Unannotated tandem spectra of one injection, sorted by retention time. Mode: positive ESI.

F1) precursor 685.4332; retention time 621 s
158.9661:7.4
174.0481:5.6
200.9557:14.1
206.0051:11.6
209.0558:5.8
216.9231:18.0
226.9558:30.4
227.9601:7.4
239.0907:6.6
280.9877:5.6
338.9128:5.9
343.8955:7.0
348.9841:5.6
362.9189:6.1
379.1506:9.8
400.8492:5.5
420.8591:5.6
617.4571:13.0
617.5114:21.1
618.5256:10.2
683.4257:6.9
685.4355:100.0

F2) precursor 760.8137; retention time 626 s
158.9695:23.3
184.0666:5.2
195.0933:6.0
200.9499:13.0
216.9247:40.6
218.9170:15.3
226.9518:100.0
270.9751:11.6
294.9461:11.7
301.9063:5.0
326.8981:5.0
350.2309:5.0
352.9079:10.7
354.0489:5.6
354.9030:7.1
362.8943:6.9
362.9293:15.1
420.8898:5.0
421.8964:5.0
422.9879:5.4
611.5425:5.2
757.6456:8.4

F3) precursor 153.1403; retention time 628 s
96.0729:8.6
98.0858:11.1
111.0925:4.4
112.0997:8.8
125.1069:11.2
153.1415:100.0

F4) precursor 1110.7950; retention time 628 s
158.9547:11.5
158.9709:13.7
200.9350:6.0
216.9265:11.0
226.9525:100.0
270.9845:6.9
294.9373:11.1
336.9139:8.4
362.9254:46.3
420.8806:6.7
430.8497:10.2
430.9108:80.8
469.9168:6.8
498.8650:10.2
498.8992:16.9
499.9137:6.7
566.8916:18.4
630.5931:6.4
630.9059:7.0
634.8571:9.8
702.8217:6.7
702.8720:7.2

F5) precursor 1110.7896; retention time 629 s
135.0033:6.2
158.9673:12.2
216.9184:9.7
226.9531:100.0
243.9398:8.0
270.9791:8.8
290.9702:7.5
294.8831:6.3
294.9350:14.9
362.9215:34.6
404.9210:6.5
430.9090:57.3
498.8963:32.4
499.9031:7.2
566.8926:32.7
634.8008:7.1
634.8586:11.6
635.8521:6.5
702.8334:15.4
770.8760:7.1
838.8275:7.8
838.8638:8.4

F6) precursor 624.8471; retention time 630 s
135.0014:10.2
158.9641:20.7
200.9511:10.6
216.9241:37.0
217.9321:6.6
218.9208:7.9
226.9524:47.0
325.2188:5.3
351.9485:5.6
352.8969:4.7
373.9671:5.9
393.9751:6.1
413.9789:5.9
415.9617:7.1
455.9758:5.1
457.9735:6.2
476.0151:5.9
477.9720:7.5
540.0027:10.0
558.0161:10.8
622.0321:100.0
623.0260:21.7

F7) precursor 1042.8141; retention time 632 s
158.9661:11.2
200.9459:5.4
216.9240:11.5
226.9090:9.2
226.9536:100.0
268.9413:4.3
294.9370:17.9
298.0338:5.8
336.9284:6.9
362.9260:63.8
426.8958:3.9
430.9116:50.6
431.9126:8.4
472.8749:6.4
498.8957:18.6
499.9122:6.6
505.8651:4.9
566.8797:12.0
583.9019:5.6
634.8694:15.6
702.8367:4.4
770.8860:4.9

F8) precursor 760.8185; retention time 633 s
135.0085:7.0
158.9675:19.0
182.9836:3.7
200.9532:13.0
216.0884:4.1
216.9200:24.7
218.9237:18.3
226.9097:7.9
226.9507:100.0
227.9598:5.3
228.9558:4.4
294.9291:9.1
352.8943:8.7
362.9123:9.4
378.9497:4.3
420.8794:6.9
422.8894:6.0
473.3956:3.9
474.9338:4.1
679.9031:3.8
691.4991:3.7
726.6497:4.9

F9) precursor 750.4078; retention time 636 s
132.9902:4.6
135.0074:8.8
158.9675:14.8
200.9508:11.1
216.9250:10.0
226.9498:30.5
270.9778:13.5
271.9899:3.5
272.9780:3.5
284.9188:5.2
366.9810:3.3
393.2366:3.4
709.2076:5.3
709.2983:19.0
709.3800:100.0
710.2042:4.3
710.3849:39.9
711.2696:4.4
711.3680:43.1
712.3795:24.9
713.3713:4.5
748.6893:3.4

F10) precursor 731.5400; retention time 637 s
158.9678:25.4
200.9546:4.2
209.0726:2.7
218.8956:2.8
226.9057:3.1
226.9537:52.2
254.9779:2.7
265.1901:2.7
320.9611:3.1
322.9849:4.1
324.8878:2.7
362.9312:4.5
407.0010:2.8
420.8839:2.9
663.5555:100.0
664.5547:36.9
665.5624:11.0
687.4371:2.7

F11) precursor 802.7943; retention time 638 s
158.9672:29.0
200.9526:14.3
216.9313:5.6
226.9516:100.0
227.9510:7.7
256.9617:4.0
270.9731:14.4
294.9329:5.6
324.8987:5.9
336.9350:6.2
362.9259:18.3
392.8756:5.2
404.9150:5.7
425.3444:5.4
460.8665:4.0
663.4671:14.9
663.5514:65.0
664.4000:4.6
664.4586:4.2
664.5563:50.7
665.5547:14.9
800.6922:4.3

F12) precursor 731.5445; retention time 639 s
135.0031:1.7
148.0413:1.8
158.9683:8.1
190.9278:1.8
200.9528:2.4
216.8962:2.2
226.9518:19.1
294.9318:3.5
301.1918:1.8
312.0351:1.9
329.2449:1.8
392.8757:2.1
430.8838:1.7
593.4924:2.1
663.5532:100.0
664.3626:2.5
664.4117:1.9
664.4600:2.7
664.5563:37.6
665.5545:9.0
729.5829:3.6
729.6506:2.2

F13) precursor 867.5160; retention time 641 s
158.9659:55.7
162.0629:5.8
226.9520:100.0
227.9565:3.9
256.9747:4.6
259.9293:3.0
292.9634:3.0
294.9102:3.4
294.9376:4.8
320.8744:5.0
326.9043:2.9
336.9304:3.6
362.9272:7.9
365.1385:3.1
386.2967:2.9
390.9866:2.8
392.8874:2.9
430.8907:3.0
430.9242:3.0
479.0729:3.2
663.5621:17.2
664.5624:5.4

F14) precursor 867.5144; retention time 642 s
135.0070:5.1
158.9638:53.2
200.9515:5.2
226.8555:3.0
226.9134:4.4
226.9520:100.0
227.9565:8.2
232.9764:3.8
251.1427:3.5
256.9427:4.8
270.9816:4.6
294.9330:9.1
342.9144:3.1
353.8652:3.1
362.9176:15.3
391.9137:4.3
404.9239:3.8
430.9159:5.1
663.5439:11.2
664.5452:7.8
665.5587:6.1
865.6723:3.0

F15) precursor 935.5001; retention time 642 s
153.1234:2.2
158.9180:2.5
158.9660:26.1
200.9100:2.2
200.9519:2.5
211.0524:2.3
216.9207:2.7
226.8828:4.1
226.9495:100.0
227.9549:4.6
264.9391:2.5
294.9325:8.9
316.1963:2.3
362.9186:10.5
366.8709:2.2
430.9133:6.0
460.8784:3.5
488.8743:2.5
498.8885:2.3
517.3680:2.4
573.8612:2.3

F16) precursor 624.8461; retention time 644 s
118.9488:3.6
135.0075:6.7
158.9610:10.4
168.0059:4.0
189.1764:3.5
216.9221:22.8
217.9201:3.8
218.9236:4.2
226.9515:44.5
269.9006:3.8
329.9643:4.5
341.3553:3.4
352.8986:4.3
393.9650:11.4
413.9797:4.7
455.9859:5.8
477.9890:7.3
539.9416:4.8
540.0005:18.8
585.4154:4.5
622.0300:100.0
623.0219:22.6

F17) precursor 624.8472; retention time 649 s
158.9653:16.6
216.8804:6.1
216.9223:28.7
218.9193:6.5
226.9497:35.7
269.9480:4.5
292.9483:7.0
351.9656:4.5
455.9509:7.1
456.9963:4.1
475.9987:8.4
477.9791:8.0
539.9921:8.5
580.4660:4.6
581.4624:4.5
621.5775:4.2
621.7486:4.5
621.8356:4.4
621.9001:7.6
622.0322:100.0
622.9538:4.1
623.0374:17.2

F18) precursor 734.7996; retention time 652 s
135.0078:5.3
158.9068:3.8
158.9648:30.0
200.9559:9.1
204.0604:4.7
216.9250:6.8
226.9053:6.0
226.9504:100.0
227.9489:4.9
228.9566:7.7
240.9911:3.9
256.9063:4.5
268.9620:4.5
270.9758:9.7
294.9032:4.7
294.9447:8.2
362.9252:7.6
367.9667:4.0
430.9199:5.6
663.5493:13.5
664.5739:4.1
665.5579:8.2

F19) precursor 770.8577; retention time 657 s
134.9999:1.4
158.9674:22.6
200.9593:2.7
226.9527:100.0
227.9495:2.3
251.1855:1.1
294.8932:1.0
294.9371:9.9
296.9329:1.0
350.9798:1.0
362.8649:1.6
362.9273:13.0
430.8500:1.3
430.9116:7.3
498.9052:3.1
632.5275:1.1
634.5203:1.0
727.4741:1.7
768.7184:1.1

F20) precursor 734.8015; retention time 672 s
135.0006:6.2
158.9625:24.4
175.0100:3.6
200.9462:12.9
216.9172:3.7
226.9516:100.0
227.9341:5.2
268.2963:4.0
270.9738:5.3
294.9488:4.7
298.9615:3.8
302.0312:4.0
306.8953:3.8
324.8788:4.8
329.2375:5.8
362.9220:11.3
392.8833:4.1
395.0858:4.6
430.8878:4.0
673.5067:4.1
691.5369:4.1
731.6218:4.8

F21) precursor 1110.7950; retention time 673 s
158.9628:14.8
226.9507:91.3
270.9878:11.8
294.9339:14.1
298.0171:5.8
324.9972:5.6
362.9254:76.6
430.7960:5.9
430.8446:14.7
430.9131:100.0
431.9150:9.4
432.8254:6.0
437.1876:7.0
474.9619:7.2
498.7801:6.8
498.8872:47.1
566.8927:33.8
567.8712:7.1
634.8779:19.1
635.8872:6.2
702.8641:22.0
770.7930:8.8

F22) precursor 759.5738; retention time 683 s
122.1006:5.0
134.9951:5.7
158.9654:10.4
200.9542:5.2
216.8994:5.4
216.9325:8.3
226.9522:52.9
268.9325:6.3
270.9697:9.2
275.2168:5.3
312.0439:5.0
352.8876:5.0
691.3917:4.9
691.4481:5.6
691.5779:100.0
692.3714:4.7
692.5853:39.1
693.4786:4.8
693.5738:4.9
693.6207:5.7
755.6590:7.3
757.6914:7.3

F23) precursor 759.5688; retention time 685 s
135.0033:4.6
158.9666:8.4
175.0311:3.8
184.0686:4.1
198.9543:2.7
200.9514:8.9
216.9243:7.3
224.9355:3.0
226.9556:20.2
227.9622:3.6
265.1333:3.6
270.9834:5.2
352.9097:4.0
691.4283:4.9
691.5807:100.0
692.4459:4.8
692.5088:9.6
692.5785:43.4
693.5624:6.8
693.6074:10.0
694.5883:4.0
757.6736:2.9

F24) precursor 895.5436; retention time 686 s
158.9645:75.0
216.9118:7.7
226.8969:5.4
226.9522:100.0
227.9557:5.2
243.9527:5.2
270.9742:9.8
294.9266:4.6
362.9196:16.4
378.1003:4.6
420.8482:5.0
430.9084:6.5
447.8937:4.9
484.9634:5.3
625.5240:5.5
691.5307:12.0
691.5875:13.6
692.5804:8.4

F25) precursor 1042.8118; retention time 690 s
158.9674:9.5
216.9243:4.4
226.9523:100.0
227.9584:4.9
270.9886:3.9
294.9012:7.8
294.9380:14.3
295.2632:3.7
295.9549:3.7
312.0420:4.3
362.9175:50.0
430.8078:3.7
430.9125:50.3
437.1732:4.2
498.9030:29.8
566.8389:8.2
566.8909:11.9
567.8867:4.1
634.8323:7.3
634.8989:7.1
702.8367:4.6
702.8846:4.5

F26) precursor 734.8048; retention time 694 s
135.0033:4.7
153.0535:11.8
158.9638:39.0
175.0345:5.1
177.0758:5.8
187.9982:6.3
200.9571:6.6
226.9526:100.0
227.9519:7.7
228.9604:6.7
243.9361:5.8
255.9765:5.3
260.9507:4.9
269.9983:7.7
270.9825:8.1
294.9397:20.7
324.8976:6.5
326.8558:5.3
356.2285:4.8
362.8973:8.5
362.9232:10.9
430.9006:5.9

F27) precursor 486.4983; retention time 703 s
129.9849:4.1
177.0241:3.7
213.0217:3.7
486.4987:100.0

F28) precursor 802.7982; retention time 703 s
158.9657:26.1
200.9588:7.5
226.2571:4.3
226.9522:100.0
227.9487:6.6
228.9531:5.0
294.9262:7.5
329.1827:5.7
331.2633:4.5
338.7703:4.1
362.9001:4.5
362.9330:11.8
393.8836:4.6
395.0731:4.1
404.8919:4.5
430.9127:6.9
463.1917:4.9
466.1930:4.4
505.4237:4.3
527.4131:4.6
799.4451:5.3
800.7191:5.5

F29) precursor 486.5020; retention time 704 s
149.0401:2.3
158.9490:2.2
158.9709:3.3
213.0107:9.4
230.1214:2.4
484.1642:2.2
486.5032:100.0

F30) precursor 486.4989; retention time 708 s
146.0235:4.0
148.0356:3.9
213.0114:9.9
216.9058:4.4
226.9510:4.1
236.9180:3.9
283.2417:4.4
470.2215:3.8
486.4976:100.0

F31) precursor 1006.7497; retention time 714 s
158.9650:12.3
200.9572:7.0
226.9489:100.0
243.9434:8.0
256.9581:7.1
270.9709:11.1
280.9956:5.3
294.9398:21.9
324.9087:5.6
355.0347:5.3
362.9193:43.2
430.8142:5.1
430.8818:10.6
430.9131:23.0
498.8333:5.3
498.8781:8.7
498.9121:9.5
528.8478:8.5
531.9494:6.3
594.9897:5.6
599.1294:5.3
634.8854:9.2

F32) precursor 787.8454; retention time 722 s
124.0824:6.8
158.9646:18.0
162.0474:6.2
175.9504:8.1
176.0658:5.5
198.9918:5.1
200.9506:8.2
216.9184:5.5
226.8912:12.0
226.9507:100.0
243.9412:28.8
294.9303:5.5
308.9501:6.1
311.9320:5.4
312.0437:8.4
312.9502:6.6
313.0837:5.9
315.0218:6.0
362.8773:5.2
362.9269:6.8
447.8940:4.8
784.6685:4.7

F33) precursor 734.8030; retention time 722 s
135.0035:11.8
158.9642:33.4
159.9716:2.9
177.0758:2.8
200.9552:6.5
226.9492:100.0
227.9536:3.9
243.9372:3.7
254.9537:3.0
256.8995:2.9
258.9906:2.9
266.0869:3.0
270.9751:3.2
294.9122:3.6
294.9342:5.3
312.0405:5.0
324.8900:3.6
362.9253:7.2
430.8987:4.3
531.0305:4.2
552.9184:2.9
561.9054:2.8

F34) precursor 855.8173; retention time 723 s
135.0066:9.2
156.9532:4.6
158.9688:20.0
161.0260:4.4
200.9558:5.5
226.9524:100.0
243.9453:39.4
274.0378:4.8
294.9331:9.6
311.9249:9.3
312.9792:6.1
329.2209:5.5
331.9686:4.8
362.9112:15.2
363.9259:6.3
379.9104:5.4
400.9950:6.7
430.9153:9.1
446.9053:5.6
447.8960:7.8
450.9935:5.5
476.8744:4.6

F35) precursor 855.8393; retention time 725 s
107.9702:7.1
158.9612:15.1
159.9680:8.6
175.9537:9.4
200.9595:14.3
226.9503:100.0
227.9570:6.3
243.9346:22.0
294.9322:12.7
294.9798:5.1
310.9289:7.2
311.9254:13.0
312.0338:6.6
362.9216:26.4
378.9150:6.9
379.9080:14.8
430.9195:7.0
447.9038:20.0
448.9394:7.3
514.8854:7.9
515.8741:5.4
516.9476:6.1

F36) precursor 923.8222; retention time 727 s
135.0097:6.1
158.9639:19.0
162.0522:6.0
200.9500:11.2
216.9228:10.9
226.9519:100.0
242.9303:4.5
243.9429:23.0
294.9066:6.0
294.9407:14.8
310.9057:4.4
310.9343:5.3
311.9186:4.5
336.9299:6.5
362.9221:17.8
378.9036:7.0
378.9268:6.0
379.9129:16.5
420.8899:7.7
430.9165:15.3
447.9090:13.7
540.8863:5.0

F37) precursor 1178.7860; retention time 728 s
135.0066:7.8
158.9661:22.1
200.9504:8.1
216.9263:6.0
226.9034:14.6
226.9528:100.0
270.9724:7.1
294.9391:13.5
298.0071:6.8
301.2225:6.2
362.9135:26.4
430.9051:35.9
447.8834:6.7
472.8950:9.8
498.8947:22.1
547.0768:6.2
566.8959:19.2
634.8539:10.2
634.8913:9.8
702.7205:7.3
702.8683:20.1
736.8555:5.9

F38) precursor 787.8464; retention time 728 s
107.9710:5.4
158.9657:23.5
174.9409:3.8
175.9601:6.6
184.0722:15.5
200.9513:6.1
216.9128:5.2
216.9263:5.4
218.9174:5.2
222.9605:4.4
226.9518:100.0
227.9467:5.0
243.9435:31.1
294.9337:4.6
311.9287:3.8
313.0209:4.7
362.9200:8.8
379.8970:3.9
379.9265:4.4
430.9119:3.8
431.9179:3.8
447.8958:6.8

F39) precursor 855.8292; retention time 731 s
135.0098:4.9
158.9362:4.9
158.9670:22.6
200.9397:9.2
216.9299:5.7
221.9262:5.0
226.9527:100.0
243.9453:15.0
294.9297:6.4
310.9330:11.6
311.9292:14.8
320.8523:5.5
336.9211:8.0
362.9316:15.5
378.9096:7.9
379.9142:15.0
404.8944:7.6
404.9169:8.9
430.9130:9.3
447.9008:11.4
514.7947:6.6
515.7690:5.0

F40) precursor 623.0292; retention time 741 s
248.9803:6.5
274.9359:12.4
287.9476:5.4
329.9549:6.8
331.9526:13.5
351.9593:14.4
353.9552:8.2
354.9406:6.0
393.9615:17.6
413.9777:19.5
415.9672:14.8
455.9254:5.5
455.9821:22.8
457.9788:9.3
475.9988:24.3
477.9846:43.4
540.0036:100.0
540.9873:7.5
541.0191:9.6
558.0225:32.6
559.0172:5.7
623.0234:87.6

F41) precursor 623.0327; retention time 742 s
245.9411:5.3
287.9428:6.4
289.9379:10.4
290.9247:7.4
331.9525:11.2
352.9477:5.8
353.9493:5.8
373.9640:5.8
393.9216:5.5
393.9670:23.3
395.9697:5.4
413.9677:13.3
415.9674:15.2
416.9565:6.3
455.9811:14.6
475.9856:17.1
477.9909:32.1
478.9816:6.0
540.0040:100.0
541.0061:7.3
558.0125:35.1
623.0300:79.7

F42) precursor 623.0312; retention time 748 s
125.9897:5.0
204.9717:5.5
269.9387:6.6
287.9418:6.0
289.9431:7.6
291.9326:4.9
329.9536:5.8
331.9501:13.4
349.9647:6.4
351.9605:10.9
352.9437:5.0
393.9657:20.9
413.9780:14.5
415.9702:17.5
455.9843:28.1
457.9823:7.2
475.9919:26.0
477.9892:41.4
540.0046:100.0
540.9971:10.4
558.0195:37.6
623.0308:82.0

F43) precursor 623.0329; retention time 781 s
269.9378:4.6
289.9443:9.8
290.9301:4.8
329.9565:4.8
331.9536:14.9
333.9477:5.2
351.9601:10.1
353.9573:5.9
373.9604:5.5
393.9702:27.7
395.9660:4.4
413.9760:14.1
415.9712:13.6
455.9861:20.7
457.9871:5.8
475.9935:24.1
477.9888:43.1
478.9881:6.1
540.0046:100.0
541.0068:12.1
558.0178:36.6
623.0330:97.0

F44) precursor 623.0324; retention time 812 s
204.9757:4.0
287.9495:4.3
289.9424:7.6
290.9193:4.0
291.9388:4.1
331.9536:8.9
351.9590:8.0
353.9552:4.9
373.9650:4.2
393.9710:23.3
395.9695:4.6
413.9771:13.7
415.9741:12.4
455.9870:21.3
457.9839:6.5
475.9946:20.1
477.9891:35.7
540.0064:100.0
541.0085:11.7
558.0159:32.2
559.0175:4.4
623.0320:86.7

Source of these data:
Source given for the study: animalia
MS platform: maXis
Preparation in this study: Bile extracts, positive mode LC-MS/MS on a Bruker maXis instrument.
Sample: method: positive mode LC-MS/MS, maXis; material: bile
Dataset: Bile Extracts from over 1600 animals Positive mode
